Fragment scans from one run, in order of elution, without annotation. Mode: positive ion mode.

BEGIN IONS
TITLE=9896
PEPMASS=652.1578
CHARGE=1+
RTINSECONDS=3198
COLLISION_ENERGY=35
271.1043 100
272.1898 13
313.1928 1
403.2811 3
433.0422 5
475.1616 4
501.1535 2
519.1714 61
520.2383 13
565.0930 6
566.2208 1
607.1191 1
633.2016 2
END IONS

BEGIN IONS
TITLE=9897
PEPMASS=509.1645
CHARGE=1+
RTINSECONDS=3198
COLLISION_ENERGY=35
187.0665 2
189.1128 4
196.8724 4
213.0093 8
215.1673 4
228.1188 2
243.1660 94
261.1942 89
285.2433 2
295.2162 3
311.3105 2
327.0187 4
330.9780 2
337.2333 2
342.2355 9
343.2458 51
345.1076 19
346.7881 3
351.2222 4
355.1766 10
379.1069 3
389.1332 3
437.1492 2
441.6743 2
455.2104 7
457.4315 2
463.2477 42
464.2975 3
465.3411 5
473.1127 61
475.1465 12
477.3953 3
481.2944 6
490.4798 30
491.1796 100
500.0444 3
END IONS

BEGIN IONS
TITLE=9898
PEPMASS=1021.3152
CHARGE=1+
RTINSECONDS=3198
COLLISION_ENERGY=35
313.1717 1
337.1687 2
379.2839 3
433.2428 4
439.2211 1
519.1523 35
525.3062 2
547.2440 1
550.3187 2
561.2076 2
565.4333 2
609.3423 1
673.1990 2
687.4360 1
691.2172 4
709.2653 2
727.3834 5
751.2702 2
778.1925 2
790.3356 2
813.3486 9
831.3729 2
841.5751 3
885.9294 2
886.5399 5
887.7671 2
890.1033 9
912.3643 2
921.3348 3
933.5884 1
935.1069 1
939.3335 20
957.1869 18
975.2007 100
1002.4329 2
1003.4216 2
END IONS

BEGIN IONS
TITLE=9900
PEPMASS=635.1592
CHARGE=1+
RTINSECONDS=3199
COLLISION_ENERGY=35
255.0865 100
297.1503 1
301.2029 3
387.2805 2
417.1829 5
459.2158 3
485.3367 2
503.1677 95
549.1486 6
603.2805 1
617.2805 2
END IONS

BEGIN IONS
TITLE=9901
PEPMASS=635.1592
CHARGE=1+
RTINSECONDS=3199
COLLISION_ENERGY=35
255.0429 100
256.0758 14
271.1566 1
301.1127 3
327.2161 1
387.1337 2
417.1963 5
418.2408 1
459.1558 3
485.2418 2
503.1950 87
504.1629 19
549.1356 3
617.3837 2
END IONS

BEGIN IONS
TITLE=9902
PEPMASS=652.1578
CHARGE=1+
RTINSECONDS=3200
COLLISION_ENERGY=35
271.0686 100
272.1488 13
403.1222 1
433.0738 5
434.0674 2
475.1750 4
501.2368 1
519.1746 62
520.1523 15
565.0627 6
566.1783 1
607.2454 1
633.2932 2
END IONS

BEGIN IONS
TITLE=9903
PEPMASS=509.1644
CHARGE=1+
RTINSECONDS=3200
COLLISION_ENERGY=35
163.1542 2
167.0914 6
197.0578 8
212.8306 10
243.1148 87
261.1759 78
277.2022 2
285.2390 2
289.2639 3
311.1829 5
315.2285 2
327.3730 2
342.1861 6
343.2529 62
345.0470 32
346.7216 4
355.1082 8
379.2402 2
388.9406 2
398.9757 2
429.2388 3
433.3136 2
437.3716 2
443.4585 3
445.2291 2
447.1353 6
455.1115 7
463.2494 60
465.4062 7
473.0729 52
475.1876 13
479.0179 2
480.4012 3
481.2337 8
490.3926 16
491.1382 100
END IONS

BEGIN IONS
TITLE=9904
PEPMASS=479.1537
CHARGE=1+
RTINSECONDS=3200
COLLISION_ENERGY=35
169.0570 3
175.0043 9
231.0849 54
246.9895 3
267.2089 3
271.0810 4
295.0806 2
299.1491 2
303.2346 3
313.2684 3
317.2255 13
318.9014 4
321.2703 6
331.2240 41
339.2280 3
347.1190 93
359.0071 3
359.9929 3
364.3677 4
375.1186 3
386.3119 3
391.1973 2
392.9536 3
405.3967 3
419.1678 3
425.3975 3
434.2931 14
435.3425 15
443.1570 21
447.7312 14
449.2491 100
451.4296 7
460.2500 6
461.2371 28
463.6548 3
469.4682 14
END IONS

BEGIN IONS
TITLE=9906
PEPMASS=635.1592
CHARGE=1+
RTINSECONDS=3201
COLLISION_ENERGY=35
255.0536 100
271.1172 1
297.2031 2
301.1938 4
345.1484 1
387.2266 2
417.1656 5
459.2303 3
485.2483 1
503.1318 91
549.1323 4
617.2649 3
END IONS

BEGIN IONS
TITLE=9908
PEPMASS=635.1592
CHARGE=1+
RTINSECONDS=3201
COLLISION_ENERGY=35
255.0704 100
256.1646 13
271.1049 2
297.1390 1
301.1732 4
387.0677 3
417.1102 4
418.1719 1
459.2219 3
485.0745 2
503.1633 91
504.2176 20
549.1600 5
550.1762 2
617.2388 2
618.3737 2
END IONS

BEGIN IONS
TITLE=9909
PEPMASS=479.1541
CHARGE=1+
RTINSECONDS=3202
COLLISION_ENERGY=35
174.9974 6
216.9646 3
231.0954 59
281.2080 2
289.1575 3
299.0220 2
313.2403 5
317.2599 9
318.9934 2
321.1992 3
330.1750 6
331.2763 46
339.0903 6
345.1846 5
347.1202 93
353.7604 3
355.1008 2
364.1983 4
375.1332 3
391.2540 4
393.1864 4
405.4811 2
412.0439 2
417.0683 2
419.2809 2
420.4432 2
430.9525 3
434.4905 11
435.2965 8
443.0965 9
448.4081 17
449.1478 100
451.2904 3
460.5359 7
461.2394 32
469.4335 2
END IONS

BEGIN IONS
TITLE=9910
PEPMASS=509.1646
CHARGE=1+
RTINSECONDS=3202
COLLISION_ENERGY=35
167.0178 3
181.1022 2
189.0596 2
197.0874 5
211.9764 3
213.1154 10
243.1333 60
245.1594 2
257.0368 3
261.1774 73
271.0528 4
311.2058 5
313.1218 2
327.2073 4
341.2383 2
342.2567 6
343.1544 62
345.1080 29
355.2111 11
379.1409 3
399.0192 3
433.1605 4
447.3770 2
455.1622 3
461.3461 2
463.3969 59
465.4489 5
472.4445 3
473.2444 33
475.2479 14
477.3586 2
479.7214 3
481.2658 8
486.7817 2
491.1255 100
499.9993 3
END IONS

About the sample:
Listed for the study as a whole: Petroselinum crispum, blank sample
Instrument: LTQ-FT (Thermo Fisher Scientific)
This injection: treatment: cultivation shelf grown, 15N labeled; organism: Petroselinum crispum; tissue: shoot
Data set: LC-MS analysis of parsley
